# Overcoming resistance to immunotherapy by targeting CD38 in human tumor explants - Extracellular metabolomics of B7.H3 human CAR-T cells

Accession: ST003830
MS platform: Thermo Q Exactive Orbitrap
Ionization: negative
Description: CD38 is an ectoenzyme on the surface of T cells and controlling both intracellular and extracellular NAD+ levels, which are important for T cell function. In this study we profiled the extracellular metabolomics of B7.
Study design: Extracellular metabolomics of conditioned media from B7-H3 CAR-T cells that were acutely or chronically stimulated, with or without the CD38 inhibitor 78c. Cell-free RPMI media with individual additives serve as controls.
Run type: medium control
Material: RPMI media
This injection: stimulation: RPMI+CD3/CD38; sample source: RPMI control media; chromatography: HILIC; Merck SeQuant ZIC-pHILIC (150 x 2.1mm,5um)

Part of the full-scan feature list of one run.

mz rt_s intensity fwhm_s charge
115.003 228 8.7e5 22 -
251.912 228 4.4e5 16 -
203.002 228 4.2e5 15 -
83.014 228 3.6e5 14 -
204.051 228 3.2e5 24 -
247.045 229 5.5e5 28 -
210.088 229 5.3e5 31 -
178.047 230 2.2e6 25 -
232.924 230 9.5e5 5 -
126.056 230 6.0e5 23 -
232.119 230 5.0e5 31 -
370.869 230 3.1e5 8 -
357.101 231 2.2e6 34 1
177.022 231 1.4e6 21 -
228.051 231 1.0e6 32 -
125.035 231 6.0e5 20 -
194.049 231 5.9e5 21 -
133.991 231 4.2e5 16 -
128.017 231 2.9e5 22 -
107.036 235 2.6e6 6 -
132.056 235 1.6e6 5 -
121.052 235 1.0e6 5 -
145.052 235 9.6e5 7 -
148.051 235 8.8e5 5 -
163.062 235 7.7e5 5 -
131.036 235 7.3e5 9 -
218.067 235 7.2e5 15 -
122.036 235 7.1e5 5 -
136.051 235 6.5e5 5 -
171.067 235 5.9e5 5 -
133.052 235 5.8e5 7 -
118.041 235 5.4e5 7 -
175.062 235 4.5e5 7 -
157.052 235 4.2e5 8 -
159.067 235 4.2e5 6 -
130.041 235 4.0e5 5 -
189.078 235 3.9e5 8 -
150.067 235 3.8e5 5 -
179.057 235 3.8e5 6 -
174.077 235 3.5e5 25 -
162.067 235 3.3e5 7 -
108.020 235 2.8e5 7 -
185.009 236 8.8e5 20 -
224.020 236 3.1e5 13 -
474.136 236 2.8e5 15 -
180.030 237 8.0e5 27 -
136.040 237 5.4e5 32 -
164.035 238 4.6e5 25 -
333.091 241 1.8e6 34 1
212.056 241 3.5e5 44 -
589.161 242 1.1e6 17 1
182.046 242 9.8e5 35 -
355.074 242 4.8e5 27 1
248.056 242 4.6e5 20 -
116.050 242 3.0e5 16 -
277.056 242 2.8e5 19 -
169.062 243 2.3e6 22 1
157.077 243 8.5e5 35 -
383.091 243 4.9e5 38 -
241.046 243 4.8e5 18 -
258.061 243 4.0e5 25 -
188.092 243 3.9e5 31 -
429.027 243 3.6e5 24 -
437.013 243 3.1e5 23 -
188.035 243 2.8e5 20 -
212.002 244 2.2e6 14 1
127.003 244 2.0e6 12 -
222.077 244 6.2e5 25 1
400.112 244 4.1e5 35 -
186.040 245 6.8e5 23 -
122.048 245 3.1e5 27 -
486.136 246 5.7e5 12 1
132.056 248 1.8e6 7 -
145.052 248 1.2e6 6 -
121.052 248 1.0e6 6 -
163.062 248 9.6e5 6 -
148.051 248 9.2e5 5 -
115.040 248 9.0e5 30 -
133.052 248 8.8e5 8 -
171.067 248 8.4e5 5 -
134.036 248 7.3e5 7 -
175.062 248 6.7e5 6 -
136.051 248 6.0e5 6 -
157.052 248 5.8e5 6 -
118.041 248 5.5e5 7 -
120.056 248 5.5e5 6 -
159.067 248 4.8e5 5 -
105.046 248 4.7e5 7 -
162.067 248 4.4e5 10 -
189.078 248 4.2e5 7 -
135.031 248 4.1e5 13 -
229.083 248 4.0e5 18 -
216.089 248 3.8e5 6 -
198.078 248 3.6e5 12 -
160.051 248 3.1e5 12 -
201.077 248 2.7e5 10 -
230.066 249 2.7e6 15 1
249.062 249 2.2e6 16 1
76.970 249 1.7e6 231 -
170.046 249 1.7e6 18 1
133.040 249 8.0e5 30 -
181.995 249 7.0e5 16 -
167.046 249 4.9e5 32 -
225.088 249 3.8e5 37 -
196.025 249 3.8e5 35 -
256.065 250 1.1e6 30 1
155.082 250 3.1e5 23 -
211.061 250 2.8e5 20 -
183.077 251 2.5e6 33 -
396.959 251 5.7e5 29 -
158.045 252 6.3e5 25 -
122.044 252 4.4e5 28 -
198.040 252 4.3e5 35 -
158.082 252 3.3e5 35 -
117.034 253 2.1e6 9 -
161.045 253 8.0e5 28 -
479.196 256 7.3e5 46 -
469.100 256 3.3e5 29 -
297.084 256 3.2e5 39 -
257.981 257 6.2e5 31 -
291.089 257 5.9e5 13 -
153.996 257 5.4e5 21 -
154.998 258 1.5e6 17 1
285.025 258 1.2e6 18 1
242.012 259 1.0e6 16 1
257.030 259 7.5e5 21 -
241.035 259 5.7e5 20 -
153.990 259 4.5e5 17 -
544.177 259 3.3e5 14 -
75.009 260 2.1e6 21 -
137.072 260 2.0e6 13 -
395.968 260 1.1e6 24 -
608.174 261 1.6e6 22 1
463.117 261 1.6e6 32 1
306.985 261 7.0e5 27 -
438.134 261 6.9e5 56 1
685.203 261 4.8e5 22 1
184.061 261 4.6e5 84 -
131.071 261 4.3e5 28 -
365.089 261 3.8e5 14 -
215.056 261 3.2e5 32 -
141.067 262 1.9e6 17 1
389.091 262 9.7e5 23 -
474.172 262 5.7e5 14 1
238.035 262 2.8e5 30 -
87.009 264 1.6e6 25 -
103.003 264 1.1e6 20 -
345.065 264 5.4e5 9 -
455.075 264 3.6e5 23 -
132.012 265 4.2e5 26 -
231.141 265 3.6e5 24 -
465.181 265 3.4e5 40 -
277.017 267 1.2e6 9 1
725.195 267 5.1e5 40 -
408.105 268 6.6e5 16 1
395.065 268 3.8e5 45 -
164.035 268 3.1e5 16 -
97.040 268 2.9e5 13 -
177.040 269 5.8e5 32 -
218.563 269 3.7e5 39 -
310.120 269 3.0e5 21 -
96.009 269 3.0e5 32 -
132.056 271 2.1e6 6 -
109.040 271 1.8e6 8 -
121.052 271 1.8e6 6 -
145.052 271 1.6e6 6 -
148.051 271 1.6e6 6 -
163.062 271 1.6e6 7 -
122.036 271 1.2e6 6 -
136.051 271 1.1e6 6 -
134.036 271 1.1e6 5 -
118.041 271 8.0e5 6 -
131.036 271 8.0e5 8 -
435.134 271 7.6e5 6 -
171.067 271 7.5e5 8 -
157.052 271 7.5e5 6 -
458.150 271 7.0e5 8 -
120.056 271 6.9e5 6 -
133.052 271 6.9e5 6 -
159.067 271 6.7e5 7 -
162.067 271 5.6e5 7 -
147.067 271 5.1e5 7 -
108.020 271 4.7e5 10 -
186.078 271 4.6e5 8 -
166.062 271 4.4e5 8 -
263.098 271 4.3e5 29 -
214.072 271 4.3e5 8 -
177.078 271 4.2e5 7 -
125.035 271 4.1e5 9 -
187.062 271 3.6e5 9 -
91.030 271 3.5e5 17 -
190.073 271 3.4e5 6 -
149.046 271 3.4e5 5 -
353.049 272 2.7e6 5 -
236.092 272 1.2e6 32 -
329.094 272 1.1e6 56 -
232.924 272 7.1e5 10 -
188.062 272 6.1e5 44 -
95.025 272 4.0e5 10 -
219.051 272 3.9e5 30 -
82.041 272 3.8e5 14 -
124.051 272 3.8e5 10 -
360.156 272 3.6e5 28 -
198.078 272 3.5e5 11 -
96.977 273 8.7e5 216 -
211.024 273 7.6e5 11 -
240.085 273 3.6e5 32 -
86.025 273 3.0e5 38 -
145.014 274 1.1e6 25 -
157.087 274 4.8e5 32 -
160.061 274 3.7e5 35 -
678.236 274 2.8e5 18 -
543.109 275 1.2e6 11 1
144.103 275 7.0e5 20 -
269.030 277 5.2e5 28 -
115.070 279 1.3e6 15 -
172.958 280 2.8e6 7 -
232.924 280 1.6e6 3 -
154.947 280 7.9e5 7 -
99.009 280 6.9e5 25 -
315.035 280 6.8e5 26 -
113.048 280 5.1e5 13 -
112.047 280 3.1e5 9 -
221.066 281 1.2e6 34 -
399.023 281 1.1e6 16 -
327.128 281 8.8e5 25 -
210.040 281 8.4e5 16 -
333.063 281 4.6e5 13 -
391.014 281 4.5e5 23 -
443.063 281 4.3e5 13 -
158.061 281 3.9e5 52 -
218.054 281 2.9e5 26 -
510.081 281 2.8e5 21 -
307.141 281 2.8e5 36 -
147.045 282 1.9e6 5 -
85.029 282 1.2e6 17 -
115.003 282 1.0e6 28 -
477.052 282 8.2e5 22 1
244.083 282 5.8e5 30 -
220.107 282 3.3e5 33 -
121.052 283 2.2e6 5 -
145.052 283 2.2e6 3 -
163.062 283 2.1e6 6 -
148.051 283 1.7e6 5 -
171.067 283 1.6e6 5 -
122.036 283 1.6e6 5 -
133.052 283 1.5e6 6 -
435.134 283 1.4e6 7 -
118.041 283 1.4e6 6 -
134.036 283 1.4e6 5 -
131.036 283 1.4e6 5 -
175.062 283 1.2e6 5 -
136.051 283 1.1e6 5 -
159.067 283 1.1e6 6 -
458.150 283 9.8e5 5 -
157.052 283 9.7e5 8 -
147.067 283 9.5e5 7 -
189.078 283 9.4e5 6 -
162.067 283 8.6e5 6 -
130.041 283 8.3e5 6 -
202.072 283 8.3e5 11 -
120.056 283 7.6e5 7 -
186.078 283 7.2e5 8 -
187.062 283 7.1e5 7 -
197.076 283 6.6e5 34 -
150.067 283 6.5e5 6 -
119.025 283 6.2e5 5 -
214.073 283 6.0e5 7 -
200.093 283 5.9e5 9 -
179.057 283 5.5e5 15 -
198.078 283 5.5e5 7 -
178.062 283 5.1e5 6 -
146.036 283 5.0e5 8 -
173.082 283 4.9e5 6 -
172.062 283 4.6e5 7 -
190.073 283 4.4e5 7 -
188.057 283 4.4e5 5 -
199.072 283 4.1e5 23 -
204.088 283 3.7e5 10 -
173.046 283 3.7e5 18 -
110.036 283 3.6e5 17 -
213.088 283 3.6e5 10 -
154.062 283 3.4e5 28 -
235.072 283 3.3e5 20 -
176.046 283 2.9e5 6 -
107.025 283 2.9e5 8 -
288.044 284 9.4e5 28 -
389.058 284 5.1e5 48 -
240.051 284 3.9e5 26 -
140.046 284 2.9e5 15 -
243.051 285 2.0e6 25 1
509.077 285 1.5e6 22 -
117.019 285 1.3e6 31 -
189.004 285 1.1e6 34 -
463.084 285 9.9e5 20 1
221.030 285 9.5e5 33 -
227.019 285 9.3e5 23 -
628.183 285 5.7e5 18 -
161.009 285 4.3e5 23 -
244.099 285 4.2e5 33 -
174.056 285 3.2e5 14 -
353.049 287 1.8e6 8 -
117.055 287 8.1e5 37 -
258.076 287 6.2e5 20 -
499.138 287 5.6e5 20 -
118.038 287 5.0e5 48 -
229.035 287 4.8e5 25 -
146.082 287 4.8e5 36 -
309.022 287 4.2e5 16 -
225.040 287 3.6e5 29 -
351.076 287 3.5e5 39 -
310.111 288 1.5e6 51 -
307.093 288 1.4e6 54 -
164.063 288 1.4e6 8 -
307.097 288 1.2e6 54 -
541.112 288 9.4e5 34 -
145.052 288 7.8e5 7 -
312.108 288 5.2e5 11 -
219.175 288 4.8e5 236 -
183.030 288 4.3e5 24 -
76.779 288 3.9e5 52 -
254.078 288 3.5e5 28 -
281.098 288 3.2e5 26 -
337.068 288 3.1e5 36 -
151.003 289 7.4e5 22 -
169.014 289 6.0e5 26 -
150.056 289 5.8e5 23 -
233.092 289 5.8e5 53 -
307.088 289 5.3e5 52 -
296.100 289 2.8e5 16 -
458.150 290 1.0e6 8 -
192.048 290 9.5e5 26 -
305.096 290 4.3e5 28 -
153.030 290 3.4e5 22 -
83.014 290 3.1e5 22 -
570.213 291 1.1e6 18 1
573.139 291 8.2e5 36 1
312.094 291 4.4e5 25 -
615.233 291 3.3e5 28 -
101.024 292 1.5e6 23 -
705.213 292 1.4e6 23 -
204.064 292 1.1e6 16 -
265.044 292 5.7e5 17 -
273.072 292 5.5e5 41 -
258.007 292 5.5e5 18 -
228.136 292 3.8e5 48 -
180.066 292 3.4e5 10 -
271.045 292 3.4e5 13 -
78.137 292 3.3e5 24 -
542.115 292 3.1e5 34 -
350.036 292 3.0e5 25 -
726.198 292 2.8e5 38 -
560.143 292 2.7e5 15 -
165.069 293 9.0e5 16 -
322.077 293 7.8e5 41 -
408.141 293 7.4e5 10 -
156.075 293 6.8e5 16 -
279.038 293 3.7e5 9 -
645.254 293 3.0e5 30 -
128.054 293 2.9e5 15 -
78.136 293 2.8e5 24 -
595.172 295 2.3e6 14 1
454.065 295 1.6e6 16 -
173.095 295 1.5e6 17 -
192.066 295 6.3e5 40 -
162.056 295 5.6e5 45 -
253.075 295 5.4e5 20 -
164.083 295 3.8e5 20 -
306.058 295 3.7e5 16 -
164.047 295 2.8e5 23 -
265.074 296 1.0e6 24 -
546.154 296 9.3e5 16 1
173.009 296 8.0e5 30 -
199.024 296 6.9e5 91 -
171.030 296 6.4e5 31 -
410.087 296 5.9e5 14 -
323.139 296 5.3e5 16 -
659.222 296 4.1e5 22 1
164.127 296 3.8e5 11 -
277.056 296 3.4e5 43 -
351.132 296 2.8e5 13 -
518.126 297 2.7e6 21 1
393.112 297 2.0e6 25 -
266.118 297 6.0e5 18 -
323.106 298 7.7e5 56 -
197.009 298 7.5e5 25 -
745.223 298 4.5e5 17 1
172.098 298 3.6e5 55 -
245.077 299 2.0e6 16 1
294.179 299 5.9e5 185 -
706.214 299 4.5e5 28 -
176.071 300 1.1e6 77 -
163.062 300 6.1e5 9 -
169.061 300 5.8e5 41 -
394.116 300 4.3e5 21 -
153.019 300 4.2e5 37 -
157.052 300 3.5e5 7 -
258.061 302 2.2e6 31 1
644.250 302 9.0e5 24 -
353.049 302 8.7e5 9 1
